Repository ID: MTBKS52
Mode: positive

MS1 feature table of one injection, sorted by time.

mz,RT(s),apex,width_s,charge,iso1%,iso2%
758.749,986,2.0e1,6,-,-,-
505.442,986,2.0e1,3,-,-,-
355.280,986,2.0e1,4,-,-,-
438.392,986,1.7e1,5,-,-,-
674.659,986,6.7e1,11,-,-,-
652.666,986,6.4e1,9,-,-,-
362.927,986,4.5e1,20,-,-,-
587.528,986,4.0e1,10,-,-,-
689.660,986,3.2e1,4,-,-,-
483.473,986,1.9e1,8,-,-,-
145.950,986,1.2e1,3,-,-,-
672.635,987,6.1e1,9,-,-,-
631.597,987,5.5e1,16,-,-,-
793.567,987,4.5e1,2,-,-,-
184.983,987,3.4e1,9,-,-,-
541.553,987,3.2e1,8,-,-,-
407.326,987,2.7e1,9,-,-,-
539.531,987,6.0e1,12,-,-,-
549.519,987,4.4e1,4,-,-,-
547.495,987,3.5e1,8,-,-,-
720.715,987,3.4e1,6,-,-,-
716.691,987,3.0e1,7,-,-,-
1200.777,987,2.6e1,7,-,-,-
788.612,987,2.5e1,3,-,-,-
693.717,987,1.8e1,6,-,-,-
473.377,987,1.3e1,3,-,-,-
561.380,987,1.0e1,4,-,-,-
658.626,988,6.9e1,14,-,-,-
671.627,988,3.7e1,4,-,-,-
1199.756,988,3.3e1,6,-,-,-
495.480,988,2.7e1,4,-,-,-
265.964,988,6.4e1,32,-,-,-
660.639,988,6.4e1,6,-,-,-
597.614,988,4.7e1,10,-,-,-
575.528,988,4.6e1,6,-,-,-
589.541,988,4.3e1,9,-,-,-
706.703,988,3.6e1,5,1,58,-
714.689,988,3.3e1,4,-,-,-
531.383,988,2.8e1,5,-,-,-
497.484,988,2.7e1,9,-,-,-
393.290,988,2.0e1,5,-,-,-
762.793,988,1.3e1,6,-,-,-
749.547,989,4.9e1,3,-,-,-
664.669,989,7.0e1,11,-,-,-
607.596,989,7.0e1,10,-,-,-
614.556,989,5.1e1,9,-,-,-
654.591,989,3.8e1,4,-,-,-
621.605,990,7.1e1,7,-,-,-
623.611,990,6.1e1,3,-,-,-
560.515,990,5.8e1,11,-,-,-
551.530,990,5.3e1,4,-,-,-
612.186,990,3.8e1,2,-,-,-
500.514,990,3.3e1,4,-,-,-
668.591,990,2.7e1,5,-,-,-
470.465,990,2.0e1,4,-,-,-
595.592,990,7.0e1,22,-,-,-
537.528,990,4.1e1,5,-,-,-
634.872,990,3.0e1,9,-,-,-
619.444,990,1.8e1,6,-,-,-
478.431,990,1.6e1,7,-,-,-
551.543,991,4.7e1,4,-,-,-
586.540,991,4.1e1,5,-,-,-
716.703,991,3.7e1,16,-,-,-
532.488,991,3.6e1,4,-,-,-
494.462,991,3.6e1,8,-,-,-
184.987,991,2.6e1,9,-,-,-
726.686,991,2.5e1,7,-,-,-
499.511,991,1.7e1,2,-,-,-
422.341,991,1.3e1,3,-,-,-
567.567,991,6.8e1,6,-,-,-
670.636,991,5.4e1,7,-,-,-
589.549,991,5.0e1,5,-,-,-
563.527,991,4.8e1,13,-,-,-
661.647,991,3.9e1,5,-,-,-
401.941,991,1.9e1,8,-,-,-
430.915,992,7.0e1,11,-,-,-
581.584,992,6.2e1,7,-,-,-
688.671,992,5.8e1,13,-,-,-
577.547,992,5.3e1,11,-,-,-
600.542,992,5.0e1,9,-,-,-
706.712,992,3.6e1,3,-,-,-
705.502,992,3.2e1,4,-,-,-
511.503,992,3.2e1,6,-,-,-
112.016,992,3.0e1,7,-,-,-
519.468,992,2.5e1,5,-,-,-
447.901,992,1.2e1,4,-,-,-
186.980,992,1.2e1,3,-,-,-
553.548,992,5.4e1,7,-,-,-
546.492,992,4.8e1,18,-,-,-
537.507,992,4.7e1,5,-,-,-
443.338,992,3.8e1,13,-,-,-
102.090,992,2.2e1,4,-,-,-
675.664,993,3.3e1,4,-,-,-
570.484,993,2.5e1,5,-,-,-
513.515,993,2.4e1,3,-,-,-
742.742,993,1.9e1,4,-,-,-
569.480,993,1.8e1,5,-,-,-
555.435,993,1.1e1,4,-,-,-
593.572,993,6.9e1,4,-,-,-
633.611,993,5.9e1,31,-,-,-
